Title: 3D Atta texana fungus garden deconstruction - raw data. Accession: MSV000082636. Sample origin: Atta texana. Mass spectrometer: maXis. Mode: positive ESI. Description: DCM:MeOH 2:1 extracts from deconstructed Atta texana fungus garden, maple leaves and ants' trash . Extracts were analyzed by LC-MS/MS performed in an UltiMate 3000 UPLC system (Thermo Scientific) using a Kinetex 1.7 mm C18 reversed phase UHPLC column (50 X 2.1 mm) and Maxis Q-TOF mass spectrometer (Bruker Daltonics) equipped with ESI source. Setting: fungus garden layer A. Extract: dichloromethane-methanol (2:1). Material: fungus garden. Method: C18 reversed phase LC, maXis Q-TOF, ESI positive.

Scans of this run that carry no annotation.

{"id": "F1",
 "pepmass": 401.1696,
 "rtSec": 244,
 "MZ": [256.0951, 238.0863, 257.0979, 399.2706, 241.1231, 145.0973, 160.0384, 337.2704, 163.0362, 173.0963, 175.1075, 111.0794, 131.0826, 165.0943, 135.1127, 147.0781, 203.1431, 151.0371, 173.1260, 212.1032, 106.0640, 187.1433],
 "i": [100.00, 13.90, 11.93, 6.09, 4.79, 4.74, 4.55, 3.78, 3.56, 3.51, 3.37, 3.20, 3.15, 3.10, 2.77, 2.74, 2.70, 2.67, 2.65, 2.60, 2.58, 2.53]}

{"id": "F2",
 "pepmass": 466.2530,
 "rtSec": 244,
 "MZ": [208.0944, 136.0591, 209.0979, 424.3038, 463.2234, 149.0914, 463.2607, 464.2318, 157.0969, 119.0823, 183.0994, 205.1221, 145.0986, 175.1115, 191.1038, 159.1146, 201.1624, 133.0984, 171.1150, 173.0934, 137.0618, 193.1210],
 "i": [100.00, 18.43, 11.76, 6.20, 5.58, 4.88, 4.54, 4.50, 4.29, 4.15, 3.91, 3.81, 3.51, 3.41, 3.41, 3.40, 3.35, 3.31, 3.26, 3.13, 3.11, 3.05]}

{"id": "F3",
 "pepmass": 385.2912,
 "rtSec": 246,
 "MZ": [385.2874, 175.1092, 109.0975, 383.2727, 147.1162, 161.0934, 190.0809, 171.1204, 203.1417, 383.2224, 157.0972, 206.0785, 131.0808, 271.1438, 186.1089, 175.1470, 199.1493, 145.1021, 303.1656, 187.1097, 223.1305, 110.0596],
 "i": [100.00, 22.14, 21.40, 19.13, 17.72, 17.63, 17.53, 15.08, 14.61, 14.61, 14.51, 14.51, 14.42, 14.23, 14.04, 13.76, 13.48, 13.38, 13.29, 13.10, 13.10, 13.01]}

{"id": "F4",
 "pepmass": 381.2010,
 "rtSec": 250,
 "MZ": [222.1102, 166.0470, 180.0628, 223.1133, 204.1003, 167.0503, 136.0730],
 "i": [100.00, 43.07, 19.87, 13.56, 9.16, 3.32, 2.24]}

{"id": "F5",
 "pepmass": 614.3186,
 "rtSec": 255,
 "MZ": [288.1790, 614.3211, 289.1819, 270.1680, 178.0697, 160.0579, 257.1236, 496.2509, 195.1066, 271.1711, 149.0950, 179.1050, 165.0895, 305.1701, 229.1310, 193.1202, 184.0677, 100.0744, 366.2052, 611.3747, 193.0855, 469.2511],
 "i": [100.00, 41.89, 21.37, 19.85, 11.51, 10.50, 9.20, 6.77, 6.68, 6.65, 6.16, 5.65, 5.31, 5.07, 5.01, 4.74, 4.55, 4.37, 4.37, 4.28, 4.22, 4.19]}

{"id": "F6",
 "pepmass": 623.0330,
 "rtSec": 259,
 "MZ": [540.0060, 623.0314, 477.9889, 558.0162, 393.9686, 475.9926, 455.9857, 413.9756, 541.0093, 415.9710, 331.9521, 457.9827, 351.9595, 289.9409, 290.9249, 329.9568, 269.9349, 478.9866, 287.9470, 559.0221, 353.9548, 311.9458],
 "i": [100.00, 92.72, 37.06, 32.46, 24.96, 23.39, 20.23, 13.85, 13.49, 12.67, 12.28, 8.46, 8.29, 7.92, 5.15, 4.90, 4.69, 4.68, 4.58, 4.38, 4.36, 4.36]}

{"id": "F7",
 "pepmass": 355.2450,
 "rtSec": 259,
 "MZ": [355.2406, 107.0825, 206.1161, 145.1007, 353.2335, 133.0991, 159.1107, 121.1000, 147.1163, 109.0991, 175.0749, 134.1006, 199.0340, 131.0831, 136.0829, 109.0632, 196.1325, 163.1118, 137.0951, 143.0831, 195.1297, 147.1378],
 "i": [100.00, 23.56, 18.77, 17.33, 16.43, 15.43, 15.43, 13.00, 12.37, 12.09, 11.91, 11.46, 11.46, 10.92, 10.74, 10.56, 10.47, 10.38, 9.93, 9.84, 9.84, 9.66]}

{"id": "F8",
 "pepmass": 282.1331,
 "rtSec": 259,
 "MZ": [222.1111, 166.0470, 180.0641, 223.1134, 167.0492, 153.0401, 162.0536, 136.0711, 154.0415, 181.0700, 173.0908, 137.1336, 207.0272, 209.1288, 199.1416, 224.1243, 183.1139],
 "i": [100.00, 74.46, 41.87, 11.46, 7.62, 6.60, 4.86, 4.32, 4.22, 4.17, 3.28, 2.92, 2.38, 2.33, 2.05, 2.05, 2.01]}

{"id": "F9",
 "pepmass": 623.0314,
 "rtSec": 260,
 "MZ": [540.0050, 623.0311, 477.9881, 558.0155, 475.9927, 455.9871, 393.9693, 415.9705, 413.9758, 331.9522, 541.0089, 351.9597, 289.9406, 457.9832, 353.9541, 287.9456, 395.9654, 333.9500, 478.9873, 269.9353, 373.9631, 559.0191],
 "i": [100.00, 98.40, 42.00, 32.79, 22.50, 21.38, 20.87, 16.33, 15.02, 12.95, 11.89, 9.62, 7.01, 6.56, 5.69, 5.28, 4.70, 4.58, 4.49, 4.25, 4.11, 4.01]}

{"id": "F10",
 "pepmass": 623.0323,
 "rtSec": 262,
 "MZ": [623.0314, 540.0047, 477.9883, 558.0154, 393.9692, 475.9935, 455.9865, 413.9740, 331.9515, 541.0068, 415.9706, 351.9581, 457.9842, 289.9416, 353.9538, 333.9487, 559.0196, 329.9582, 287.9473, 269.9350, 478.9897, 349.9644],
 "i": [100.00, 97.23, 36.65, 33.07, 22.19, 21.55, 18.83, 14.53, 13.54, 11.92, 11.55, 8.70, 6.22, 6.04, 5.42, 4.82, 4.50, 4.41, 4.28, 4.02, 3.90, 3.63]}

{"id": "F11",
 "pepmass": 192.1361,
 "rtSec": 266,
 "MZ": [119.0470, 109.0623, 192.1368, 120.0488, 118.0622, 100.0748],
 "i": [100.00, 17.99, 10.88, 7.18, 2.50, 2.02]}

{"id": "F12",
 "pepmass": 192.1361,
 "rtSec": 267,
 "MZ": [119.0468, 192.1363, 109.0609, 120.0489, 118.0612, 135.0407, 143.0844, 162.0530, 107.0463, 95.0823, 149.0783, 147.1125, 133.0695, 104.0525, 110.0581, 137.0946, 146.0940, 159.0721, 132.0769, 105.0344, 105.0652, 153.1382],
 "i": [100.00, 27.08, 26.73, 13.78, 8.14, 7.04, 5.37, 5.26, 5.20, 4.07, 3.83, 3.45, 3.15, 3.04, 2.80, 2.60, 2.53, 2.53, 2.50, 2.46, 2.26, 2.26]}
